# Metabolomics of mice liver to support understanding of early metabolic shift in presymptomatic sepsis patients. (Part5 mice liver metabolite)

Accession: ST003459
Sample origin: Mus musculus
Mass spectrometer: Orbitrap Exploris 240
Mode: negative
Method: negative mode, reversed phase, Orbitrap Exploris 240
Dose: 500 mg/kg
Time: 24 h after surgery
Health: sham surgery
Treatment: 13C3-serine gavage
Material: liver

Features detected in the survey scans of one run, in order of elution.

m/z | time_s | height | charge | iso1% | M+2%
536.200 | 363 | 1.2e5 | - | - | -
153.900 | 363 | 1.1e5 | - | - | -
321.985 | 363 | 8.9e4 | - | - | -
734.385 | 363 | 8.1e4 | - | - | -
332.014 | 363 | 5.5e4 | - | - | -
357.962 | 363 | 5.2e4 | - | - | -
359.958 | 363 | 4.1e4 | - | - | -
350.021 | 364 | 6.5e4 | - | - | -
715.419 | 365 | 1.2e5 | 2 | 81 | -
199.887 | 365 | 4.7e4 | - | - | -
239.903 | 365 | 1.7e5 | - | - | -
334.144 | 365 | 7.6e4 | - | - | -
171.012 | 365 | 6.8e4 | - | - | -
136.872 | 365 | 3.9e4 | - | - | -
265.877 | 365 | 3.8e4 | - | - | -
302.172 | 366 | 1.1e5 | - | - | -
318.149 | 366 | 8.2e4 | - | - | -
300.193 | 366 | 7.5e4 | - | - | -
233.861 | 366 | 6.6e4 | - | - | -
292.130 | 367 | 1.6e5 | - | - | -
357.251 | 367 | 9.7e4 | - | - | -
224.896 | 367 | 8.0e4 | - | - | -
708.384 | 367 | 7.6e4 | - | - | -
330.204 | 367 | 7.3e4 | - | - | -
221.093 | 367 | 1.7e5 | - | - | -
288.157 | 367 | 1.1e5 | - | - | -
674.343 | 367 | 4.4e4 | - | - | -
394.198 | 368 | 1.8e5 | - | - | -
406.050 | 368 | 1.7e5 | - | - | -
396.021 | 368 | 1.3e5 | - | - | -
315.117 | 368 | 9.4e4 | - | - | -
346.162 | 368 | 8.6e4 | - | - | -
385.993 | 368 | 6.8e4 | - | - | -
408.178 | 368 | 4.8e4 | - | - | -
387.990 | 368 | 4.5e4 | - | - | -
201.124 | 368 | 3.8e4 | - | - | -
274.120 | 369 | 6.2e4 | - | - | -
203.082 | 369 | 1.9e5 | - | - | -
348.005 | 369 | 1.7e5 | - | - | -
349.013 | 369 | 1.5e5 | - | - | -
319.052 | 369 | 7.3e4 | - | - | -
355.029 | 369 | 5.8e4 | - | - | -
337.976 | 369 | 5.0e4 | - | - | -
271.070 | 369 | 4.0e4 | - | - | -
364.049 | 370 | 2.4e5 | 1 | 15 | 32
385.257 | 370 | 1.8e5 | - | - | -
354.021 | 370 | 1.3e5 | - | - | -
145.051 | 370 | 9.1e4 | - | - | -
356.018 | 370 | 7.5e4 | - | - | -
552.782 | 370 | 7.0e4 | - | - | -
366.215 | 370 | 6.9e4 | - | - | -
329.081 | 370 | 5.3e4 | - | - | -
380.031 | 371 | 2.1e5 | - | - | -
370.002 | 371 | 1.7e5 | - | - | -
359.974 | 371 | 1.0e5 | - | - | -
371.999 | 371 | 6.8e4 | - | - | -
361.970 | 371 | 6.0e4 | - | - | -
315.927 | 371 | 5.9e4 | - | - | -
117.056 | 371 | 5.8e4 | - | - | -
364.036 | 372 | 1.2e5 | - | - | -
354.008 | 372 | 8.9e4 | - | - | -
389.984 | 372 | 5.9e4 | - | - | -
391.981 | 372 | 4.0e4 | - | - | -
272.162 | 373 | 5.9e4 | - | - | -
446.168 | 373 | 5.3e4 | - | - | -
316.152 | 373 | 4.4e4 | - | - | -
388.173 | 373 | 8.8e4 | - | - | -
454.267 | 373 | 8.5e4 | - | - | -
651.357 | 374 | 5.0e4 | - | - | -
172.868 | 375 | 2.0e5 | - | - | -
197.890 | 375 | 1.2e5 | - | - | -
302.172 | 375 | 1.1e5 | - | - | -
322.141 | 375 | 1.1e5 | - | - | -
406.050 | 375 | 8.0e4 | - | - | -
330.167 | 375 | 6.4e4 | - | - | -
549.268 | 375 | 1.3e5 | - | - | -
315.096 | 375 | 6.9e4 | - | - | -
444.196 | 375 | 6.2e4 | - | - | -
341.183 | 375 | 4.2e4 | - | - | -
212.882 | 375 | 4.2e4 | - | - | -
407.157 | 376 | 7.8e4 | - | - | -
279.099 | 377 | 2.4e5 | - | - | -
432.106 | 377 | 2.3e5 | - | - | -
261.088 | 377 | 1.6e5 | - | - | -
354.089 | 377 | 1.2e5 | - | - | -
381.109 | 377 | 9.0e4 | - | - | -
204.897 | 377 | 4.9e4 | - | - | -
360.178 | 377 | 4.6e4 | - | - | -
286.087 | 377 | 4.4e4 | - | - | -
416.165 | 377 | 1.1e5 | - | - | -
300.193 | 377 | 6.2e4 | - | - | -
311.943 | 378 | 2.2e5 | - | - | -
301.914 | 378 | 1.2e5 | - | - | -
303.912 | 378 | 7.8e4 | - | - | -
291.885 | 378 | 6.2e4 | - | - | -
273.146 | 378 | 4.7e4 | - | - | -
210.885 | 379 | 5.8e4 | - | - | -
158.082 | 379 | 5.6e4 | - | - | -
558.236 | 379 | 2.6e5 | - | - | -
548.208 | 379 | 2.5e5 | - | - | -
329.081 | 379 | 2.0e5 | - | - | -
319.052 | 379 | 1.5e5 | - | - | -
328.073 | 379 | 1.4e5 | - | - | -
297.143 | 379 | 1.4e5 | - | - | -
343.149 | 379 | 1.2e5 | - | - | -
407.194 | 379 | 1.1e5 | - | - | -
442.066 | 379 | 1.0e5 | - | - | -
372.083 | 379 | 1.0e5 | - | - | -
92.920 | 379 | 9.8e4 | - | - | -
397.068 | 379 | 8.3e4 | - | - | -
475.011 | 379 | 7.9e4 | - | - | -
318.044 | 379 | 7.9e4 | - | - | -
331.081 | 379 | 7.8e4 | - | - | -
387.056 | 379 | 7.6e4 | - | - | -
377.027 | 379 | 7.4e4 | - | - | -
362.054 | 379 | 6.2e4 | - | - | -
370.084 | 379 | 5.4e4 | - | - | -
432.037 | 379 | 5.1e4 | - | - | -
293.151 | 380 | 1.5e5 | - | - | -
390.167 | 380 | 7.9e4 | - | - | -
748.868 | 380 | 6.7e4 | 2 | 122 | -
267.081 | 381 | 6.9e4 | - | - | -
270.971 | 381 | 4.2e4 | - | - | -
676.325 | 381 | 2.4e5 | 2 | 90 | -
165.019 | 381 | 1.5e5 | - | - | -
248.887 | 381 | 1.4e5 | - | - | -
290.115 | 381 | 1.4e5 | - | - | -
462.182 | 381 | 1.2e5 | - | - | -
121.029 | 381 | 7.8e4 | - | - | -
178.880 | 381 | 4.5e4 | - | - | -
154.974 | 381 | 3.6e4 | - | - | -
725.382 | 381 | 3.6e4 | - | - | -
149.887 | 382 | 1.3e5 | - | - | -
869.453 | 382 | 4.4e4 | - | - | -
505.192 | 382 | 3.8e4 | - | - | -
263.140 | 383 | 2.6e5 | - | - | -
327.135 | 383 | 1.3e5 | - | - | -
243.890 | 383 | 9.1e4 | - | - | -
317.126 | 383 | 7.3e4 | - | - | -
195.874 | 383 | 5.6e4 | - | - | -
259.130 | 383 | 5.6e4 | - | - | -
133.907 | 383 | 5.0e4 | - | - | -
398.034 | 383 | 4.9e4 | - | - | -
689.338 | 383 | 3.6e4 | - | - | -
193.877 | 383 | 1.5e5 | - | - | -
331.141 | 383 | 6.8e4 | - | - | -
364.188 | 383 | 6.7e4 | - | - | -
808.978 | 383 | 3.6e4 | - | - | -
619.274 | 385 | 7.3e4 | - | - | -
621.352 | 385 | 5.8e4 | 2 | 59 | -
304.130 | 385 | 2.4e5 | - | - | -
391.116 | 385 | 1.8e5 | - | - | -
261.128 | 385 | 1.6e5 | - | - | -
385.246 | 385 | 8.3e4 | - | - | -
313.099 | 385 | 6.5e4 | - | - | -
234.924 | 385 | 6.0e4 | - | - | -
647.326 | 385 | 5.1e4 | - | - | -
300.193 | 385 | 4.3e4 | - | - | -
784.379 | 386 | 5.6e4 | 2 | 90 | -
245.887 | 386 | 3.6e4 | - | - | -
438.073 | 387 | 8.4e4 | - | - | -
390.170 | 387 | 6.8e4 | - | - | -
428.045 | 387 | 5.9e4 | - | - | -
407.144 | 387 | 4.3e4 | - | - | -
422.193 | 387 | 3.9e4 | - | - | -
356.984 | 387 | 2.5e5 | - | - | -
268.096 | 387 | 2.4e5 | - | - | -
331.036 | 387 | 2.3e5 | - | - | -
358.981 | 387 | 1.7e5 | - | - | -
369.009 | 387 | 1.5e5 | - | - | -
321.007 | 387 | 1.4e5 | - | - | -
379.990 | 387 | 5.7e4 | - | - | -
390.019 | 387 | 5.6e4 | - | - | -
278.125 | 387 | 5.1e4 | - | - | -
158.082 | 387 | 5.1e4 | - | - | -
346.112 | 387 | 3.9e4 | - | - | -
882.458 | 387 | 3.6e4 | - | - | -
213.964 | 388 | 1.1e5 | - | - | -
444.197 | 388 | 1.0e5 | - | - | -
246.992 | 388 | 4.8e4 | - | - | -
151.884 | 388 | 4.7e4 | - | - | -
314.209 | 388 | 4.1e4 | - | - | -
388.094 | 389 | 1.7e5 | - | - | -
378.065 | 389 | 1.2e5 | - | - | -
357.215 | 389 | 9.9e4 | - | - | -
348.160 | 389 | 5.4e4 | - | - | -
269.975 | 389 | 4.4e4 | - | - | -
332.165 | 389 | 6.8e4 | - | - | -
375.171 | 389 | 5.5e4 | - | - | -
250.884 | 389 | 4.9e4 | - | - | -
396.022 | 390 | 2.1e5 | - | - | -
375.121 | 390 | 1.4e5 | - | - | -
582.276 | 390 | 1.4e5 | - | - | -
644.306 | 390 | 7.1e4 | - | - | -
387.990 | 390 | 5.7e4 | - | - | -
626.389 | 391 | 1.8e5 | 1 | 27 | -
271.166 | 391 | 7.9e4 | - | - | -
257.049 | 391 | 5.2e4 | - | - | -
388.005 | 391 | 2.5e5 | - | - | -
390.002 | 391 | 1.8e5 | 1 | 25 | -
377.133 | 391 | 1.4e5 | - | - | -
331.128 | 391 | 1.1e5 | - | - | -
363.065 | 391 | 1.1e5 | - | - | -
499.239 | 391 | 9.5e4 | 1 | 24 | -
365.065 | 391 | 7.3e4 | - | - | -
399.115 | 391 | 6.1e4 | - | - | -
307.130 | 391 | 5.6e4 | - | - | -
614.316 | 391 | 5.5e4 | - | - | -
362.057 | 391 | 5.3e4 | - | - | -
421.040 | 391 | 4.9e4 | - | - | -
421.223 | 391 | 4.6e4 | - | - | -
390.170 | 391 | 3.9e4 | - | - | -
671.343 | 391 | 3.8e4 | - | - | -
151.040 | 391 | 3.8e4 | - | - | -
295.112 | 392 | 2.5e5 | - | - | -
137.024 | 392 | 1.0e5 | - | - | -
865.911 | 392 | 5.4e4 | 2 | 121 | -
440.034 | 392 | 4.5e4 | - | - | -
358.198 | 393 | 1.9e5 | - | - | -
489.236 | 393 | 1.8e5 | - | - | -
343.199 | 393 | 2.2e5 | - | - | -
419.197 | 393 | 1.3e5 | - | - | -
385.246 | 393 | 1.2e5 | 1 | 21 | -
780.917 | 393 | 8.6e4 | 2 | 119 | -
485.224 | 393 | 5.4e4 | - | - | -
779.389 | 394 | 1.3e5 | 2 | 72 | -
599.198 | 395 | 1.6e5 | - | - | -
330.204 | 395 | 1.1e5 | - | - | -
472.278 | 395 | 7.5e4 | - | - | -
444.196 | 395 | 6.5e4 | - | - | -
531.210 | 395 | 6.4e4 | - | - | -
521.181 | 395 | 6.4e4 | - | - | -
544.187 | 395 | 4.6e4 | - | - | -
710.335 | 395 | 4.3e4 | - | - | -
316.188 | 395 | 1.4e5 | - | - | -
931.454 | 395 | 6.9e4 | - | - | -
379.146 | 395 | 5.4e4 | - | - | -
634.333 | 396 | 1.8e5 | 2 | 75 | -
368.036 | 396 | 1.7e5 | - | - | -
357.164 | 396 | 1.5e5 | - | - | -
586.268 | 396 | 1.5e5 | - | - | -
343.096 | 396 | 1.4e5 | - | - | -
333.068 | 396 | 1.1e5 | - | - | -
414.186 | 396 | 1.1e5 | - | - | -
311.159 | 396 | 1.1e5 | - | - | -
369.044 | 396 | 1.0e5 | - | - | -
370.033 | 396 | 9.4e4 | - | - | -
342.088 | 396 | 6.8e4 | - | - | -
386.099 | 396 | 6.6e4 | - | - | -
401.071 | 396 | 5.5e4 | - | - | -
411.084 | 396 | 5.2e4 | - | - | -
345.096 | 396 | 5.1e4 | - | - | -
456.082 | 396 | 4.7e4 | - | - | -
334.177 | 396 | 3.6e4 | - | - | -
366.146 | 397 | 1.7e5 | - | - | -
616.312 | 397 | 9.3e4 | - | - | -
286.177 | 397 | 6.8e4 | - | - | -
448.170 | 397 | 4.1e4 | - | - | -
370.153 | 397 | 3.8e4 | - | - | -
399.273 | 397 | 1.6e5 | - | - | -
493.315 | 397 | 1.4e5 | - | - | -
371.266 | 397 | 1.4e5 | - | - | -
163.929 | 397 | 8.8e4 | - | - | -
333.113 | 397 | 6.3e4 | - | - | -
431.251 | 397 | 6.0e4 | - | - | -
680.817 | 397 | 4.1e4 | - | - | -
348.193 | 397 | 4.1e4 | - | - | -
259.130 | 398 | 6.2e4 | - | - | -
152.978 | 398 | 5.0e4 | - | - | -
754.401 | 398 | 3.8e4 | - | - | -
421.209 | 399 | 1.3e5 | - | - | -
489.124 | 399 | 9.8e4 | - | - | -
375.131 | 399 | 8.6e4 | - | - | -
421.137 | 399 | 5.5e4 | - | - | -
865.020 | 399 | 4.5e4 | - | - | -
326.209 | 399 | 1.3e5 | - | - | -
514.325 | 399 | 1.2e5 | - | - | -
430.181 | 399 | 1.0e5 | - | - | -
897.452 | 399 | 8.6e4 | 2 | 70 | -
159.066 | 399 | 6.5e4 | - | - | -
575.266 | 400 | 1.5e5 | - | - | -
138.907 | 400 | 1.2e5 | - | - | -
428.202 | 400 | 8.6e4 | - | - | -
314.209 | 400 | 7.5e4 | - | - | -
328.224 | 400 | 7.5e4 | - | - | -
350.185 | 400 | 6.3e4 | - | - | -
360.214 | 400 | 5.6e4 | - | - | -
445.231 | 400 | 5.5e4 | - | - | -
485.223 | 400 | 4.5e4 | - | - | -
241.119 | 400 | 4.2e4 | - | - | -
443.252 | 400 | 3.6e4 | - | - | -
885.488 | 401 | 1.7e5 | 1 | 46 | -
392.183 | 401 | 1.2e5 | 1 | 17 | -
344.183 | 401 | 1.1e5 | - | - | -
638.280 | 401 | 8.2e4 | - | - | -
548.270 | 401 | 6.4e4 | - | - | -
769.889 | 401 | 3.6e4 | - | - | -
586.268 | 401 | 2.4e5 | - | - | -
368.036 | 401 | 2.3e5 | 1 | 35 | 58
343.096 | 401 | 1.7e5 | - | - | -
311.159 | 401 | 1.3e5 | - | - | -
386.098 | 401 | 1.1e5 | - | - | -
333.068 | 401 | 1.0e5 | - | - | -
345.097 | 401 | 9.1e4 | - | - | -
342.088 | 401 | 7.9e4 | - | - | -
701.892 | 401 | 7.9e4 | - | - | -
379.146 | 401 | 7.2e4 | - | - | -
670.312 | 401 | 7.0e4 | - | - | -
401.071 | 401 | 6.7e4 | - | - | -
409.091 | 401 | 6.4e4 | - | - | -
394.199 | 401 | 5.9e4 | - | - | -
641.315 | 401 | 5.4e4 | - | - | -
411.084 | 401 | 5.2e4 | - | - | -
805.914 | 401 | 4.7e4 | - | - | -
574.383 | 402 | 2.2e5 | - | - | -
261.124 | 402 | 2.1e5 | - | - | -
472.174 | 402 | 1.1e5 | - | - | -
487.109 | 402 | 1.1e5 | - | - | -
366.180 | 402 | 1.1e5 | - | - | -
253.919 | 402 | 1.0e5 | - | - | -
393.199 | 402 | 9.6e4 | - | - | -
440.035 | 402 | 9.4e4 | - | - | -
657.845 | 402 | 8.4e4 | - | - | -
334.123 | 402 | 7.6e4 | - | - | -
364.188 | 402 | 6.4e4 | - | - | -
436.111 | 402 | 5.7e4 | - | - | -
389.186 | 402 | 4.5e4 | - | - | -
227.038 | 402 | 3.8e4 | - | - | -
271.929 | 403 | 6.2e4 | - | - | -
286.177 | 403 | 5.2e4 | - | - | -
549.269 | 403 | 4.3e4 | - | - | -
273.146 | 403 | 2.1e5 | - | - | -
513.254 | 403 | 9.5e4 | - | - | -
332.165 | 403 | 7.9e4 | - | - | -
446.158 | 403 | 4.0e4 | - | - | -
316.167 | 404 | 2.1e5 | - | - | -
529.213 | 404 | 1.3e5 | - | - | -
415.220 | 404 | 8.1e4 | - | - | -
405.251 | 404 | 4.8e4 | - | - | -
341.935 | 404 | 4.3e4 | - | - | -
102.934 | 404 | 4.1e4 | - | - | -
718.363 | 405 | 2.0e5 | 2 | 64 | -
259.130 | 405 | 1.6e5 | - | - | -
371.230 | 405 | 1.2e5 | - | - | -
350.172 | 405 | 1.1e5 | - | - | -
121.029 | 405 | 8.8e4 | - | - | -
225.008 | 405 | 4.9e4 | - | - | -
357.128 | 405 | 2.5e5 | - | - | -
207.012 | 405 | 9.6e4 | - | - | -
146.961 | 405 | 8.9e4 | - | - | -
452.238 | 405 | 8.6e4 | - | - | -
401.241 | 405 | 8.4e4 | - | - | -
334.177 | 405 | 8.2e4 | - | - | -
879.948 | 405 | 7.7e4 | - | - | -
374.222 | 405 | 6.7e4 | - | - | -
384.250 | 405 | 5.9e4 | - | - | -
753.885 | 405 | 5.5e4 | 2 | 106 | -
320.161 | 405 | 4.6e4 | - | - | -
158.082 | 405 | 3.9e4 | - | - | -
555.319 | 406 | 2.3e5 | - | - | -
391.149 | 406 | 1.8e5 | - | - | -
377.081 | 406 | 9.2e4 | - | - | -
614.331 | 406 | 8.1e4 | - | - | -
372.214 | 406 | 6.7e4 | - | - | -
413.131 | 406 | 6.7e4 | - | - | -
403.028 | 406 | 4.8e4 | - | - | -
822.485 | 407 | 1.3e5 | 2 | 82 | -
360.193 | 407 | 1.1e5 | - | - | -
690.799 | 407 | 8.8e4 | 2 | 79 | -
732.362 | 407 | 5.7e4 | - | - | -
472.242 | 407 | 5.6e4 | - | - | -
168.989 | 407 | 3.8e4 | - | - | -
766.413 | 407 | 1.1e5 | 2 | 62 | -
159.066 | 407 | 8.9e4 | - | - | -
115.076 | 407 | 7.7e4 | - | - | -
526.289 | 407 | 6.1e4 | - | - | -
528.316 | 407 | 5.9e4 | - | - | -
903.469 | 407 | 5.3e4 | 2 | 100 | -
780.888 | 407 | 5.2e4 | - | - | -
435.238 | 408 | 2.2e5 | - | - | -
433.213 | 408 | 1.4e5 | - | - | -
399.261 | 408 | 1.4e5 | - | - | -
469.190 | 408 | 1.4e5 | - | - | -
445.267 | 408 | 1.4e5 | - | - | -
462.257 | 408 | 1.3e5 | 1 | 20 | -
496.209 | 408 | 1.2e5 | - | - | -
492.196 | 408 | 8.8e4 | - | - | -
437.235 | 408 | 7.8e4 | - | - | -
486.294 | 408 | 6.5e4 | - | - | -
479.218 | 408 | 6.4e4 | - | - | -
314.172 | 408 | 4.5e4 | - | - | -
458.244 | 408 | 4.1e4 | - | - | -
845.453 | 409 | 1.9e5 | 2 | 117 | -
364.201 | 409 | 1.2e5 | - | - | -
362.176 | 409 | 1.1e5 | - | - | -
391.220 | 409 | 1.0e5 | - | - | -
390.171 | 409 | 6.5e4 | - | - | -
179.035 | 409 | 4.0e4 | - | - | -
316.167 | 409 | 2.1e5 | 1 | 17 | -
392.219 | 409 | 1.1e5 | - | - | -
